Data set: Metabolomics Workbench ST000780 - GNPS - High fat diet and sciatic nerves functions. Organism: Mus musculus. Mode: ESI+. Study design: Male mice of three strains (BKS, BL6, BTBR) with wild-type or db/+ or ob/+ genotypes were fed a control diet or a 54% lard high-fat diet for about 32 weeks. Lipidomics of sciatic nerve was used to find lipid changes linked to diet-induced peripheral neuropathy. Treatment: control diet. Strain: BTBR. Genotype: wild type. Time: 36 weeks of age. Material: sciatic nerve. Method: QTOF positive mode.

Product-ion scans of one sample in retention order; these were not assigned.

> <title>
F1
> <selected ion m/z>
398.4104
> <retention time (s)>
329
59.063   1.00
398.409   0.38
340.359   0.12
340.337   0.04
381.279   0.04
363.277   0.03
151.032   0.02
380.387   0.02

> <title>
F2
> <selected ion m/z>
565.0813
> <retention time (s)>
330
371.055   1.00
195.037   0.26
329.009   0.11
565.081   0.10
310.995   0.05
353.046   0.04
116.970   0.03

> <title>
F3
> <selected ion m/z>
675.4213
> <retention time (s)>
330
675.419   1.00
184.074   0.13
657.536   0.01
195.034   0.01
673.274   0.01

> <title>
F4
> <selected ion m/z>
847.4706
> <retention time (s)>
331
847.470   1.00
750.581   0.55
195.036   0.54
662.617   0.14
830.537   0.14
116.966   0.04
750.634   0.04
553.511   0.04
787.447   0.03
767.561   0.03
587.529   0.03
88.079   0.03
586.529   0.02
767.537   0.02
401.206   0.02
767.585   0.02
767.611   0.02
760.608   0.02

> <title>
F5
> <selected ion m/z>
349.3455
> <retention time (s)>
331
349.344   1.00
307.979   0.27
113.057   0.18
69.072   0.11
95.083   0.09
332.928   0.08
314.157   0.08
155.081   0.06
114.061   0.05
332.304   0.04
314.915   0.04
185.959   0.03
57.070   0.02

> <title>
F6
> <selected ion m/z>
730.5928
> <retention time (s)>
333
730.589   1.00
654.526   0.16
712.594   0.12
264.268   0.07
672.526   0.04
492.473   0.04
59.063   0.03
184.074   0.03
550.543   0.03
265.271   0.02
339.298   0.02
474.462   0.02
694.514   0.02
476.273   0.02
392.290   0.02
549.526   0.01
550.524   0.01
548.545   0.01

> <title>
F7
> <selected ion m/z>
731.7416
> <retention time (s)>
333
366.371   1.00
184.074   0.59
731.732   0.35
655.537   0.29
673.529   0.13
339.290   0.12
349.343   0.11
59.064   0.08
713.615   0.07
493.460   0.06
713.564   0.06
294.277   0.05
551.547   0.05
437.366   0.04
185.078   0.04
655.494   0.04
549.532   0.04
308.289   0.04

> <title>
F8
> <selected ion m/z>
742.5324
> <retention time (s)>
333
599.502   1.00
742.534   0.98
627.530   0.19
725.502   0.10
601.497   0.08
693.494   0.07
523.396   0.06
601.524   0.06
627.572   0.05
725.532   0.05
523.419   0.04
341.314   0.03
601.539   0.03
724.553   0.03
683.393   0.03
689.503   0.03
682.387   0.03
353.275   0.02

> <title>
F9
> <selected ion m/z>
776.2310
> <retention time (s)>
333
776.229   1.00
371.101   0.51
355.070   0.51
429.088   0.26
445.119   0.26
341.018   0.22
281.051   0.22
741.192   0.17
503.106   0.17
267.000   0.09
223.064   0.09
297.083   0.07
519.138   0.06
415.038   0.03
389.109   0.03
207.032   0.03
591.523   0.02
147.066   0.01

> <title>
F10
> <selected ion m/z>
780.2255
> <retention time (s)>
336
780.228   1.00
357.067   0.19
373.098   0.16
184.072   0.14
745.189   0.12
447.119   0.08
356.067   0.08
359.069   0.08
431.085   0.08
355.071   0.07
358.071   0.07
507.104   0.07
283.049   0.07
372.102   0.07
343.017   0.07
433.086   0.06
375.102   0.06
374.098   0.06

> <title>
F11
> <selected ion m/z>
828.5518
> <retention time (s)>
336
551.499   1.00
828.551   1.00
811.552   0.26
184.073   0.14
713.600   0.14
711.594   0.11
731.604   0.04
549.544   0.03
729.589   0.03
413.266   0.02

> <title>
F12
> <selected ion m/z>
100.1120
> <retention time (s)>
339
55.057   1.00
83.087   0.66
100.114   0.55
53.042   0.05

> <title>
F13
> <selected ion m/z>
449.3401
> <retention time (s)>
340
255.008   1.00
59.063   0.84
431.016   0.61
314.275   0.60
388.969   0.47
315.274   0.35
346.937   0.26
150.027   0.26
313.276   0.21
195.035   0.21
262.827   0.16
368.354   0.15
116.969   0.15
330.933   0.15
273.016   0.10
255.163   0.10
254.121   0.10
244.823   0.09

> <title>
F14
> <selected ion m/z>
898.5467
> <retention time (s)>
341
704.520   1.00
898.558   0.43
184.073   0.13
638.549   0.02

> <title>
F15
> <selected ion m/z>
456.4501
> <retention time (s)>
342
59.062   1.00
456.452   0.78
438.394   0.34
368.287   0.31
232.982   0.31
344.944   0.25
439.361   0.24
292.027   0.15
352.082   0.10
398.325   0.08
358.945   0.05
342.958   0.05
155.160   0.03
100.111   0.03
358.959   0.03
292.017   0.02

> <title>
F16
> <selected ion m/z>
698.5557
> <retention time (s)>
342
680.541   1.00
698.552   0.56
518.490   0.44
262.252   0.41
681.454   0.20
500.478   0.18
572.466   0.08
280.266   0.08
536.497   0.07
264.270   0.06
250.255   0.05
502.501   0.05
488.469   0.02
550.484   0.02

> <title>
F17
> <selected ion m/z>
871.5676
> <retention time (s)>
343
611.538   1.00
871.560   0.52
837.587   0.23
737.605   0.21
577.521   0.21
739.615   0.17
575.547   0.08
184.073   0.08
755.623   0.05
757.593   0.04
195.039   0.03
577.569   0.03
813.672   0.03
854.567   0.03
585.323   0.03
836.551   0.02

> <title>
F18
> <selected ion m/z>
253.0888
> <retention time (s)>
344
195.037   1.00
116.968   0.71
59.063   0.43
253.090   0.09
134.978   0.06
152.988   0.03
114.954   0.03
88.937   0.02

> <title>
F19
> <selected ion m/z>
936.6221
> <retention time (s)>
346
878.566   1.00
936.611   0.21
651.532   0.19
184.074   0.09
804.626   0.08
876.499   0.06
624.584   0.05
837.518   0.04
642.583   0.03
742.554   0.02
822.642   0.02

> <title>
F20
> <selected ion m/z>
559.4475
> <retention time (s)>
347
559.450   1.00
59.062   0.46
463.989   0.07
541.507   0.06
100.127   0.03
222.178   0.02

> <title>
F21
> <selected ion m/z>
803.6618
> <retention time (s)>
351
803.657   1.00
184.074   0.22
609.467   0.07
604.539   0.03
744.462   0.02
801.107   0.02
745.578   0.01
620.475   0.01
704.508   0.01
785.644   0.01
688.640   0.01
598.499   0.01
599.509   0.01
697.535   0.01
608.465   0.01
125.000   0.01
185.074   0.01
641.631   0.01

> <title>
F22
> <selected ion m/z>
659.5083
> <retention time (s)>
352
659.512   1.00
471.396   0.25
59.064   0.11
583.447   0.11
601.459   0.08
394.367   0.03
496.443   0.02
149.076   0.02
414.289   0.02
510.453   0.01
261.125   0.01
394.352   0.01
601.427   0.01
583.484   0.01
495.427   0.01

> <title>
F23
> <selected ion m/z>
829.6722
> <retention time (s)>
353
829.676   1.00
184.074   0.21
730.534   0.12
627.537   0.06
812.526   0.04
811.638   0.02
625.499   0.02
812.558   0.01
125.000   0.01
649.650   0.01
827.031   0.01
788.530   0.01
732.585   0.01
631.568   0.01
570.582   0.01
341.301   0.01

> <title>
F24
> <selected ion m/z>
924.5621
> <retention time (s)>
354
730.535   1.00
924.561   0.29
184.074   0.12
627.529   0.05

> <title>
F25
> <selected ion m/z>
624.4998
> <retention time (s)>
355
624.490   1.00
342.246   0.16
386.271   0.13
360.258   0.12
368.262   0.09
122.027   0.07
340.271   0.05
314.251   0.04
589.490   0.04
76.023   0.03
606.466   0.03
184.074   0.03
607.491   0.02
239.245   0.01
337.271   0.01
185.075   0.01
104.107   0.01
265.245   0.01

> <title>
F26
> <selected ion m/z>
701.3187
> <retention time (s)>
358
184.074   1.00
575.496   0.17
472.409   0.07
124.998   0.07
416.342   0.04
415.345   0.03
184.094   0.03
285.244   0.03
539.529   0.02
129.058   0.02
684.488   0.02

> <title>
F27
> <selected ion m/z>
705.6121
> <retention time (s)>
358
184.074   1.00
185.077   0.36
186.078   0.16
687.570   0.05
703.311   0.03
125.000   0.02

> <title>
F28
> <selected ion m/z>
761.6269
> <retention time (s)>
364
184.074   1.00
703.571   0.44
185.077   0.14
576.505   0.06
620.531   0.06
604.537   0.05
635.497   0.03
759.151   0.02
125.000   0.02

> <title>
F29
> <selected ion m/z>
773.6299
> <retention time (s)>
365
339.290   1.00
340.294   0.98
588.542   0.20
336.291   0.18
337.294   0.17
755.620   0.11
435.269   0.08
434.268   0.07
755.544   0.06
507.290   0.05
506.289   0.04
593.568   0.04
647.504   0.03
575.560   0.03
265.256   0.03
587.538   0.02
419.256   0.02
155.012   0.02

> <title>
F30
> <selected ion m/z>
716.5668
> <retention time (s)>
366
575.491   1.00
698.550   0.74
184.073   0.65
536.501   0.33
601.515   0.27
518.494   0.27
264.268   0.14
573.490   0.12
574.486   0.10
236.236   0.08
506.492   0.07
706.521   0.07
536.525   0.07
574.501   0.07
308.291   0.06
520.508   0.05
699.485   0.04
185.077   0.03

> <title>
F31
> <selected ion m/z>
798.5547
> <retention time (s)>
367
613.549   1.00
591.533   0.62
207.999   0.51
780.635   0.29
711.491   0.11
184.073   0.10
600.562   0.08
618.580   0.07
601.522   0.04
402.289   0.04
600.597   0.04
599.511   0.04
780.578   0.03
615.483   0.03

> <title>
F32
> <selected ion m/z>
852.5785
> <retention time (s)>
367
852.570   1.00
754.614   0.59
667.564   0.49
592.569   0.23
574.553   0.23
772.630   0.18
765.478   0.15
264.265   0.07
765.544   0.05
184.071   0.05
653.554   0.05
286.073   0.04
610.570   0.03
792.479   0.03
665.547   0.03
834.528   0.03
591.540   0.03
834.575   0.03

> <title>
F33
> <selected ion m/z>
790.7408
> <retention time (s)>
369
369.352   1.00
605.544   0.48
404.389   0.31
604.537   0.06
184.074   0.06
649.514   0.05
603.533   0.04
386.377   0.02

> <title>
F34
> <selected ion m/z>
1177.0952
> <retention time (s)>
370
369.352   1.00
404.389   1.00
790.741   0.49
386.378   0.04

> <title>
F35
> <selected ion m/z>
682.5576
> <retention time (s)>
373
682.557   1.00
264.269   0.27
119.086   0.16
502.496   0.07
120.089   0.04
520.510   0.04
504.515   0.03
252.268   0.02
282.279   0.02
256.265   0.01
680.317   0.01
133.064   0.01
562.380   0.01
444.338   0.01
490.501   0.01
490.474   0.01

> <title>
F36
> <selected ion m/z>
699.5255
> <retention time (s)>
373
682.474   1.00
119.086   0.23
120.089   0.07
548.402   0.06
681.471   0.03
414.330   0.03
413.325   0.02
562.384   0.02

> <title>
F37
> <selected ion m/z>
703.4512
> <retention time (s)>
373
184.074   1.00
703.451   0.25
577.518   0.17
685.569   0.06
125.000   0.02

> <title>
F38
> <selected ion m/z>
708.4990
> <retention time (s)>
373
184.074   1.00
185.077   0.36
186.077   0.16
706.272   0.04
124.999   0.03

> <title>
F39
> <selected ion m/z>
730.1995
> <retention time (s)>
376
184.074   1.00
185.077   0.10
577.525   0.07
589.522   0.04
712.568   0.03
728.513   0.03
308.295   0.02
125.001   0.02

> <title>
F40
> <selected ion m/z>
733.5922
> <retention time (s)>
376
184.074   1.00
185.077   0.42
731.206   0.11
125.001   0.08
86.098   0.03

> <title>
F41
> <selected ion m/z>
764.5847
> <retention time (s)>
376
623.502   1.00
706.535   0.17
579.533   0.12
184.074   0.04

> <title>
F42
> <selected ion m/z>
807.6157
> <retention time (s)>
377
184.074   1.00
185.077   0.38
804.981   0.13
125.001   0.07
86.098   0.03

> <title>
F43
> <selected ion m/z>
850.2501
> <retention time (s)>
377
850.247   1.00
355.069   0.38
371.102   0.27
445.119   0.18
429.089   0.15
815.212   0.15
341.019   0.09
281.051   0.07
503.112   0.04
519.138   0.04
266.999   0.04
223.064   0.03
297.082   0.03
577.127   0.02
665.548   0.02
184.073   0.02
415.034   0.02
799.186   0.02

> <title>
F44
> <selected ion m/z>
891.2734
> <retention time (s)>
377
891.273   1.00
614.555   0.22
706.580   0.20
793.659   0.16
791.652   0.12
831.520   0.10
874.587   0.10
833.590   0.09
59.064   0.09
792.661   0.08
613.562   0.06
809.668   0.06
811.682   0.05
605.543   0.04
629.603   0.04
705.589   0.03
606.544   0.03
790.662   0.03

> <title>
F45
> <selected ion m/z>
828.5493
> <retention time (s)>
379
828.545   1.00
645.483   0.15
769.476   0.14
741.471   0.12
459.219   0.03
810.675   0.02
546.242   0.02
643.563   0.02
648.623   0.01
770.571   0.01
623.504   0.01
666.633   0.01
184.075   0.01
457.202   0.01
549.491   0.01
146.984   0.01
806.558   0.01

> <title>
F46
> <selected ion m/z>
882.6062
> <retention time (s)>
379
605.549   1.00
882.598   0.63
865.581   0.13
184.074   0.08

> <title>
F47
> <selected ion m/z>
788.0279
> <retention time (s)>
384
603.532   1.00
184.074   0.21
185.076   0.03
783.547   0.03
729.605   0.03
339.287   0.03
744.468   0.02

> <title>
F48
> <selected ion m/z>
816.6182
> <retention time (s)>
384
631.564   1.00
758.568   0.52
184.074   0.08

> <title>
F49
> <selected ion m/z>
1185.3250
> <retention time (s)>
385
790.555   1.00
605.549   0.84
791.557   0.11
606.554   0.09
649.520   0.04

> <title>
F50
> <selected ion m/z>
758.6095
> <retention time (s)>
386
184.074   1.00
756.138   0.18
125.001   0.11
184.964   0.08
184.852   0.05
496.339   0.05
185.070   0.05
185.170   0.05
86.099   0.04
575.502   0.03
502.326   0.02
166.063   0.02
494.323   0.02

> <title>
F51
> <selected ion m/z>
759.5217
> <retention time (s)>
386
184.074   1.00
185.077   0.42
757.138   0.14
125.001   0.08
605.550   0.04
86.099   0.03
497.342   0.02

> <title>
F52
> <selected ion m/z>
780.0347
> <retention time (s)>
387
759.570   1.00
758.569   0.71
184.073   0.64
760.578   0.49
721.475   0.29
721.562   0.20
597.482   0.19
185.078   0.09
575.498   0.07
605.554   0.06
733.553   0.06
732.553   0.04
606.563   0.03
780.037   0.03
722.531   0.03
600.523   0.03
186.079   0.02
607.548   0.02

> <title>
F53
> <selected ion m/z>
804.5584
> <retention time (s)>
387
804.555   1.00
605.548   0.39
621.482   0.12
745.474   0.12
184.074   0.04
782.568   0.03
783.575   0.02
746.567   0.01
576.515   0.01
619.565   0.01
717.517   0.01
599.500   0.01

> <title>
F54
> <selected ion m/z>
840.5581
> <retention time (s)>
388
782.566   1.00
840.562   0.66
699.533   0.53
655.564   0.52
184.074   0.12

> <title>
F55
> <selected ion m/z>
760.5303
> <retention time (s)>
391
184.073   1.00
185.076   0.36
186.077   0.15
758.133   0.07
125.000   0.03
606.553   0.03
385.274   0.02

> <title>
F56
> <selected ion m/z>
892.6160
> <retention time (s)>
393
707.595   1.00
892.604   0.88
834.598   0.15
615.567   0.08
812.681   0.04
650.633   0.04
794.647   0.04
875.598   0.03
648.626   0.02
184.071   0.02

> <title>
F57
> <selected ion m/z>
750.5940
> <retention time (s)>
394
692.554   1.00
184.074   0.66
609.518   0.48
386.274   0.15
385.274   0.10
387.277   0.10
186.077   0.09
364.263   0.08
553.512   0.08
185.076   0.07
363.280   0.07
361.273   0.07
339.288   0.06
365.263   0.04
313.273   0.04
552.502   0.04
360.260   0.04
390.273   0.04

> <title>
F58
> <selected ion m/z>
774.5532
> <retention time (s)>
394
774.562   1.00
339.290   0.53
338.306   0.10
387.290   0.07
184.074   0.07
589.555   0.06
633.521   0.04
436.282   0.04
388.264   0.03
716.558   0.03
389.303   0.02
506.290   0.02
756.553   0.02
265.253   0.01
419.263   0.01
746.576   0.01

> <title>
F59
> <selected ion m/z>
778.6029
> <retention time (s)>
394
720.550   1.00
637.515   0.85
184.073   0.38
760.608   0.19
605.548   0.13
598.553   0.09
262.254   0.08
593.537   0.04
580.537   0.04
606.560   0.03

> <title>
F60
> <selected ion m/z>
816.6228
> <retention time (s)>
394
758.566   1.00
631.564   0.73
675.533   0.23
184.074   0.16

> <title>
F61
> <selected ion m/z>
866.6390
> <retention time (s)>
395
808.582   1.00
681.579   0.67
184.074   0.11
725.548   0.03

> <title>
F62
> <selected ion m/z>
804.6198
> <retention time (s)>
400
746.568   1.00
619.565   0.45
184.074   0.15
605.551   0.03

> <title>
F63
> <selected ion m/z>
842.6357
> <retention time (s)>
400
784.582   1.00
657.580   0.22
184.073   0.13

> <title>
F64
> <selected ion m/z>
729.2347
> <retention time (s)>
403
711.595   1.00
549.538   0.43
184.073   0.32
265.271   0.27
710.586   0.20
264.268   0.19
567.548   0.14
548.536   0.13
531.533   0.11
340.296   0.08
566.567   0.04
589.514   0.04
559.514   0.04
546.468   0.03
282.280   0.03
718.577   0.03
283.280   0.03
339.275   0.03

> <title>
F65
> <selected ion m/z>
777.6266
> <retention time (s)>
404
719.575   1.00
592.573   0.98
387.281   0.31
386.275   0.25
636.538   0.24
184.074   0.24
391.279   0.13
388.280   0.12
392.281   0.12
385.270   0.11
591.566   0.08
390.275   0.08
718.565   0.07
393.282   0.04
340.291   0.03
634.519   0.03
185.077   0.03
775.055   0.03

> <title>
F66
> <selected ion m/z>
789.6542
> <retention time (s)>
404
731.601   1.00
184.073   0.30
604.535   0.23
754.607   0.10
772.617   0.06
603.533   0.02

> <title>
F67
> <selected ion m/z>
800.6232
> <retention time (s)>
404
742.572   1.00
413.306   0.44
339.290   0.30
184.075   0.30
701.526   0.20
388.262   0.19
659.535   0.16
740.562   0.15
740.475   0.11
602.593   0.10
264.267   0.08
659.580   0.07
536.310   0.07
364.322   0.07
312.259   0.07
367.319   0.06
782.644   0.06
782.551   0.06

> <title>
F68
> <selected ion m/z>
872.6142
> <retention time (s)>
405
792.669   1.00
812.483   0.12
872.625   0.11
264.269   0.09
612.606   0.07
184.074   0.05
630.615   0.04
687.621   0.03

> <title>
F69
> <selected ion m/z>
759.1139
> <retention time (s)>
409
184.073   1.00
734.562   0.12
185.076   0.11
757.561   0.09
756.544   0.09
735.565   0.09
698.484   0.03
339.294   0.03
124.999   0.03
726.533   0.03
756.574   0.02
740.636   0.02
573.478   0.02

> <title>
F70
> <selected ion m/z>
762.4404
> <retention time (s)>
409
184.073   1.00
185.076   0.53
186.078   0.28
760.144   0.12
125.000   0.07
86.098   0.03

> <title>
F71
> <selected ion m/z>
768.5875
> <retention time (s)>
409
760.582   1.00
768.582   0.90
627.533   0.44
184.074   0.34

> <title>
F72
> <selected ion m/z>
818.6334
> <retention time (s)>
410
760.582   1.00
818.625   0.24
184.073   0.16
677.550   0.03
633.580   0.02

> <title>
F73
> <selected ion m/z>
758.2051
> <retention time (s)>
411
184.073   1.00
185.075   0.07
264.269   0.05
740.597   0.04
734.570   0.04
756.546   0.03
339.288   0.03
756.126   0.03
755.612   0.02
530.521   0.02
735.565   0.02
124.999   0.02

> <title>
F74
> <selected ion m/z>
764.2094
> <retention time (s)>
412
184.073   1.00
185.076   0.43
186.077   0.40
187.081   0.07
760.581   0.06
124.999   0.05
750.539   0.04
761.144   0.03
584.569   0.03
86.098   0.02
